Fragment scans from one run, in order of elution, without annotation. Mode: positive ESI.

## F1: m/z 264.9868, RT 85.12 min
222.976 100
264.987 79
223.978 75
224.979 23
221.993 7
247.242 7

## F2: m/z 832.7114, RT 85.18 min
184.034 100
773.616 21
772.815 14
814.958 13
355.103 12
561.744 11
816.073 11
774.873 6
281.299 6
747.351 5
649.744 5
817.181 5
745.567 4
750.621 4
503.242 4
800.665 3
549.314 3
633.622 3
267.085 3

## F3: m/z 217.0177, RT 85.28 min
199.199 100
173.065 94
157.065 89
155.112 69
175.069 42
180.972 23
176.116 21
111.082 19
161.209 16
162.963 12
109.007 8
135.027 7
158.080 6
199.917 6
181.842 5

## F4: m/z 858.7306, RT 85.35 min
183.966 100
798.789 11
840.787 10
841.814 7
773.760 6
815.666 5
185.036 5
601.768 5
594.707 5
799.800 4
814.773 4
823.941 4
687.556 3

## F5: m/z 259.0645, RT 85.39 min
241.116 100
242.145 60
217.146 44
199.161 41
185.133 19
145.100 17
203.074 17
216.078 14
175.045 13
188.014 12
156.963 12
200.124 10
126.972 9
114.949 8
157.920 8
207.036 7
132.874 6
177.135 6
228.975 6
171.010 5
184.018 4
174.059 4
125.967 4

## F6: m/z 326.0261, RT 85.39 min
266.989 100
266.005 43
224.979 36
223.979 4

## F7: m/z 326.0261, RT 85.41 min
308.300 100
266.023 80
267.134 56
309.296 43
268.266 38
307.201 30
317.997 22
251.145 20
265.118 18
123.101 15
252.087 14
150.167 13
276.094 13
280.223 12
196.207 11
270.249 11
222.263 10
281.713 9
168.168 9
95.110 8
170.159 8
165.030 8
263.305 7
158.112 7
250.178 7
285.172 7
216.167 7
279.276 7

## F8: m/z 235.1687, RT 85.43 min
192.985 100
217.131 69
179.122 32
175.054 20
154.058 14
177.053 11
122.852 11
189.200 9
135.091 9
157.103 7
138.015 7
207.156 4
194.025 3
137.051 3

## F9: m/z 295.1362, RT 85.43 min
179.027 100
138.000 84
277.141 79
277.211 74
237.109 66
207.099 56
137.096 52
221.114 52
149.133 48
178.974 43
181.085 42
109.101 38
137.007 34
197.891 33
101.106 30
155.990 30

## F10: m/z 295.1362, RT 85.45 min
277.252 100
237.145 12
123.086 12
235.120 11
253.183 10
259.221 8
221.172 8
231.264 7
249.198 6
109.093 6
233.214 6
137.178 6
222.196 5
181.034 5
267.150 5
239.210 4
139.177 4
241.142 4
175.160 3
225.219 3
179.054 3

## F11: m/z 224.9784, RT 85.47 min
207.204 100
183.049 33
208.166 25
189.171 15
165.140 12
179.128 12
168.157 11
183.903 7
161.059 5
197.198 5
97.077 5
181.008 4
137.026 4
210.002 4
171.131 3

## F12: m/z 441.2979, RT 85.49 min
423.344 100
381.233 61
383.282 37
367.314 36
424.330 28
353.324 16
399.308 15
405.423 14
185.099 14
283.217 14
315.213 14
309.345 13
311.219 13
295.248 12
382.170 12
123.062 12
356.217 11
323.265 10
359.129 10
395.395 9
181.128 9
195.134 8
307.260 8
287.316 8
253.054 7
267.214 7
271.173 7
385.322 7

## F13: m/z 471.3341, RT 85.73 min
453.375 100
411.197 76
413.404 73
386.232 59
454.430 54
330.285 52
387.159 32
309.173 29
398.255 28
397.238 26
388.971 25
331.225 23
281.238 23
415.300 22
237.061 22
395.184 21
283.071 21
414.073 21
368.976 20
223.107 18
239.143 18
383.252 16
329.118 16
270.283 16
425.473 14
437.914 14
307.311 13
325.197 13

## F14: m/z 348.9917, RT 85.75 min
331.344 100
340.061 31
289.260 30
195.222 16
332.274 16
303.328 13
123.133 13
313.317 13
265.223 9
307.197 8
223.210 8
261.307 8
267.165 8
330.307 8
149.160 7
180.188 6
139.112 6
305.309 5
318.274 5
99.087 5
187.051 5
141.163 5
221.189 5
193.048 5
165.195 4
197.039 4
319.318 4
109.128 4

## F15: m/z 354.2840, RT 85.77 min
103.023 100
175.080 46
337.324 31
336.371 28
294.189 5
295.144 4
296.274 3

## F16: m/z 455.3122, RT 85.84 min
437.373 100
455.318 86
373.134 41
438.428 36
395.235 33
329.132 26
397.076 19
325.205 16
253.192 15
381.288 14
367.400 13
315.236 13
447.121 13
261.227 13
307.216 12
371.030 12
359.274 12
439.312 12
339.125 12
419.431 10
425.122 10
398.245 10
291.092 10
267.104 10
213.142 9
309.170 9
281.117 9
225.076 8

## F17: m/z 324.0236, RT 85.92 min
306.242 100
264.143 36
307.301 28
263.226 21
265.175 21
288.283 18
266.138 16
282.152 15
155.081 14
250.138 11
180.064 10
226.230 10
268.151 10
296.332 8
196.234 8
183.085 8
225.105 7
231.147 6
189.122 6
210.152 5
165.023 4
278.187 4
222.131 4
172.198 4
203.102 4
97.033 4
315.941 4
205.102 3

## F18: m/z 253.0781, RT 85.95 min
210.965 100
193.033 60
235.223 52
194.958 16
217.203 14
196.151 11
168.929 10
236.296 8
207.166 8
179.048 8
123.102 7
176.995 5
138.148 5
192.142 5
175.167 3
181.157 3

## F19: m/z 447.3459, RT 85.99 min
289.120 100
141.025 82
307.170 37
85.081 20
99.031 19
148.985 9
429.458 6

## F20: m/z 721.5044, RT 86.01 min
703.797 100
661.465 71
184.087 63
704.590 49
702.941 41
639.416 27
464.367 21
663.641 20
636.123 17
634.425 17
597.655 16
435.266 15
605.689 14
637.824 14
574.559 13
662.457 13
588.748 13
685.550 13
485.534 13
642.125 12
447.466 12
700.913 12
549.661 12
571.353 11
617.451 11
408.447 11
705.687 11
603.415 10

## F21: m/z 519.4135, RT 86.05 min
501.504 100
459.446 41
502.546 31
445.330 15
461.268 12
457.541 11
475.300 11
435.173 10
483.384 10
237.003 10
510.235 10
329.288 9
460.489 7
387.309 7
489.696 7
181.113 6
385.017 6
437.045 6
259.154 6
432.223 6
393.427 5
392.719 5
474.445 5
371.333 5
389.445 5
279.271 4
452.174 4
207.217 4

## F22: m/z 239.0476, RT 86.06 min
197.041 100
179.027 87
138.000 77
116.968 55
196.039 52
180.995 44
162.000 34
182.154 21
117.971 19
195.036 13
180.011 9
222.185 8
196.169 7
221.201 7
156.010 6
139.112 4
138.984 4
197.128 3
118.974 3

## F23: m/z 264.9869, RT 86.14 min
222.977 100
264.987 73
223.978 71
224.979 23
247.242 8
221.992 6

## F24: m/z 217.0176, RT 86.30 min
157.051 100
173.048 80
199.169 69
200.021 36
155.090 27
59.025 8
155.943 8
111.059 7
86.016 7
158.079 7
123.149 4

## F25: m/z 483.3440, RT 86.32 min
483.341 100
465.362 61
423.433 32
475.050 28
466.425 19
399.107 17
353.122 15
425.341 14
351.268 13
329.222 9
401.288 9
259.045 9
447.269 8
177.053 8
395.271 8
343.264 7
367.217 7
474.146 7
398.066 7
424.262 7
301.322 6
344.314 6
287.072 5
171.089 5
297.126 5
195.037 5
438.974 5
381.086 5

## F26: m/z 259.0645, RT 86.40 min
199.111 100
217.058 91
241.148 68
242.155 43
203.117 33
156.948 32
189.040 26
199.951 26
201.020 19
202.120 18
240.253 17
198.114 17
175.006 16
147.016 16
231.138 15
177.173 15
174.006 14
213.051 13
186.978 13
111.064 12
132.105 10
204.905 10
159.035 9
71.105 9
109.100 8
185.146 7
215.201 7
181.108 7

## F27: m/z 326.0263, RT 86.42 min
308.327 100
266.026 54
290.270 31
307.348 31
309.279 28
267.067 21
268.313 18
252.272 13
214.256 12
237.130 12
169.201 11
238.184 10
227.250 10
284.327 9
292.319 8
183.121 8
135.027 8
244.063 7
281.300 7
220.240 7
206.141 7
181.129 6
241.115 6
152.164 6
111.088 5
212.245 5
265.222 5
109.092 5

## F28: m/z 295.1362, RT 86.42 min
179.027 100
277.212 64
207.099 62
138.001 41
180.916 39
277.135 36
178.973 33
95.085 26
250.238 25
224.976 24
142.982 23
283.178 22
115.991 22
254.085 20
98.120 19
170.961 18

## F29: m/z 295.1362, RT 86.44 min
277.198 100
235.223 18
179.119 15
278.164 15
249.142 12
237.131 11
149.075 10
157.122 8
99.014 7
177.117 6
195.116 6
139.135 5
225.203 5
123.055 5
197.175 5
221.131 4
97.112 4
193.174 4
267.129 4
201.093 4
253.260 4
207.061 4
183.218 4
223.190 3

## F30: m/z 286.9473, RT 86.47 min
104.992 100
177.067 39
98.984 4
213.111 4
205.044 4
204.859 3
178.808 3
143.134 3
117.876 3
220.846 3

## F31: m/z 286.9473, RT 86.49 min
269.275 100
104.972 68
229.029 39
241.132 22
243.170 21
227.220 21
204.997 21
245.252 19
270.236 12
126.163 12
155.144 12
110.052 9
231.148 8
187.223 7
169.028 7
97.070 7
153.084 7
202.086 7
84.990 6
190.996 6
204.142 5
123.006 5
171.134 5
251.174 5
259.134 5
256.251 4
223.001 4
121.057 4

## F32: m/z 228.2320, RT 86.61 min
128.094 100
211.122 80
210.206 77
168.141 68
170.022 31
192.238 23
169.117 16
193.210 12
187.004 10
171.193 10
125.990 8
113.069 5
114.155 3

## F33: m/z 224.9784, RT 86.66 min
207.145 100
183.119 24
179.151 22
208.193 21
151.087 13
197.156 11
165.212 10
189.193 10
183.976 8
135.147 5
123.154 5
137.919 5
169.003 4
121.023 4
125.047 4
111.084 4
109.080 3

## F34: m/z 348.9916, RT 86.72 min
331.336 100
289.124 62
305.313 30
267.002 30
291.091 26
191.135 25
321.317 21
332.244 21
277.201 19
206.936 15
307.265 12
306.324 11
247.157 11
263.928 10
308.124 10
261.146 9
290.077 9
141.123 9
233.039 9
170.090 9
169.009 8
178.985 8
340.251 7
293.046 7
313.320 6
219.064 6
287.318 6
330.377 4

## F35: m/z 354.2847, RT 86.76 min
103.035 100
175.105 55
337.304 32
336.390 25
309.259 5
294.369 4
267.156 4

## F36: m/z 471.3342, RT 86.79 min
453.302 100
454.357 32
383.170 31
411.177 23
270.246 21
386.043 17
413.394 17
309.196 14
452.545 14
462.047 13
331.223 13
387.134 13
384.272 12
295.206 11
339.233 11
271.331 10
329.172 10
412.305 9
397.249 9
389.257 9
325.182 9
330.347 9
313.287 8
418.330 8
208.045 8
193.162 7
138.112 7
265.109 7

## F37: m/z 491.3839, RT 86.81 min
473.401 100
431.325 27
474.470 23
409.180 23
482.444 11
406.098 11
433.445 10
447.233 10
270.257 7
403.429 6
245.053 6
327.074 5
445.794 5
255.303 4
393.443 4
379.323 4
377.451 4
363.412 3
223.194 3
291.267 3
455.540 3
341.392 3

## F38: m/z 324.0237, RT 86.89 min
306.362 100
305.288 23
266.317 21
264.231 18
179.122 16
265.069 14
238.917 13
253.251 10
288.886 10
267.322 9
307.245 9
126.091 9
180.913 8
296.323 8
263.263 7
262.178 7
179.935 6
222.160 5
307.870 5
193.105 5
210.112 5
224.247 5
246.198 5
138.103 5
282.135 5
316.371 5
223.109 5
268.118 4

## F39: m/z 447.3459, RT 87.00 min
289.088 100
141.012 83
307.186 35
85.027 20
99.042 19
148.959 7
429.483 5

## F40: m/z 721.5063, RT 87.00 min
184.073 100
248.012 7
204.029 7
232.052 6
133.136 6
417.380 6
658.619 6
437.074 6
281.779 6
196.926 6
406.150 6
203.975 5
468.296 5
177.894 5
303.370 5
314.387 5
353.400 5
236.036 5
298.940 5

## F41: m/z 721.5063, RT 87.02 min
703.736 100
703.092 90
661.691 55
685.743 47
184.130 42
636.232 30
637.376 29
505.073 28
704.833 26
597.626 24
537.833 20
639.681 20
647.681 19
397.449 19
606.692 17
483.353 16
280.189 16
633.667 16
580.865 15
631.668 15
676.918 15
576.058 15
291.208 15
442.448 13
495.829 13
594.570 12
660.640 12
462.392 12

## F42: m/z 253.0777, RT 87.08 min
210.932 100
235.112 88
192.995 67
217.111 17
207.174 13
150.988 12
169.002 10
195.085 10
225.205 8
139.107 7
236.145 7
196.170 6
194.019 6
99.077 5
123.041 5
179.050 5
137.010 4
197.095 4
109.045 3
189.189 3
141.009 3
97.062 3

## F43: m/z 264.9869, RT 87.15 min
222.977 100
264.987 79
223.978 74
224.979 22
247.242 6
221.992 5

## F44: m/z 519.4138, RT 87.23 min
501.539 100
459.468 27
437.348 24
502.546 22
461.424 21
434.135 17
445.433 17
435.267 12
477.488 9
281.271 9
473.579 9
475.703 8
269.172 7
457.534 7
447.489 7
333.054 7
417.365 6
420.668 6
503.208 6
249.223 6
195.100 6
429.444 6
363.305 5
483.574 5
285.197 5
462.562 5
458.413 5
365.393 5

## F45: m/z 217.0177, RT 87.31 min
198.967 100
173.143 85
157.168 67
130.023 24
158.017 22
155.042 22
175.114 18
159.149 13
133.000 12
143.073 12
115.044 9
129.097 8
161.147 7
200.207 6
126.830 5
83.114 3

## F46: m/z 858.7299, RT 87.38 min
183.954 100
798.884 9
799.708 9
840.818 9
840.207 8
841.927 6
603.595 5
823.498 4
575.696 4
773.573 4
795.925 4
675.777 3
601.699 3

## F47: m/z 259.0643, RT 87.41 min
241.214 100
217.195 81
156.883 74
212.983 74
242.215 55
201.003 54
177.179 45
153.057 39
202.187 36
199.175 31
146.950 30
198.227 19
225.144 18
216.123 17
171.197 16
203.199 15
107.111 12
105.002 12
81.052 12
189.195 11
185.169 11
114.876 7
214.119 7
125.095 6
59.018 6
98.894 5

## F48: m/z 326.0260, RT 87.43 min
308.204 100
309.278 94
266.102 88
307.352 24
244.126 18
183.117 18
268.187 16
280.266 12
265.216 12
241.041 11
292.180 10
179.050 9
267.141 9
294.121 9
171.098 8
212.245 8
237.973 7
181.053 7
110.008 7
249.119 6
121.002 6
182.072 6
168.035 6
253.121 5
130.022 5
227.061 5
291.257 5
91.010 5

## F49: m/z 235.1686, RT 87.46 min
193.059 100
217.156 69
175.167 24
179.145 15
190.200 14
216.258 11
177.150 8
157.070 8
138.125 7
180.226 6
135.057 5
151.107 5
125.061 5
199.190 4
109.018 4
149.140 4
218.226 3
178.142 3

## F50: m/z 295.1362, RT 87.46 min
179.027 100
207.100 57
178.972 35
277.209 33
237.058 30
235.127 28
277.140 28
138.000 23
213.010 23
109.101 21
288.927 17
168.213 16
164.104 15

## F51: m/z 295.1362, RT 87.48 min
277.201 100
235.209 22
167.208 11
278.252 11
267.319 11
179.108 10
249.225 9
259.272 8
253.215 8
193.184 7
207.181 7
221.183 7
260.108 6
137.137 6
223.142 5
159.089 5
241.211 4
237.159 4
123.075 4
125.126 4
157.104 4
239.180 4
222.165 3
149.140 3

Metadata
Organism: Homo sapiens
Instrument: LTQ Orbitrap Velos
Study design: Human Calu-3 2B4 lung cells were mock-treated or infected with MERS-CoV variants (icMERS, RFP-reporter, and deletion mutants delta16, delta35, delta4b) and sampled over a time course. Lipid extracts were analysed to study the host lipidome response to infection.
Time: 3 hours
Material: Calu-3 2B4 cells
Method: lipidomics, positive mode
Treatment: MERS-CoV delta35 mutant infection
Project: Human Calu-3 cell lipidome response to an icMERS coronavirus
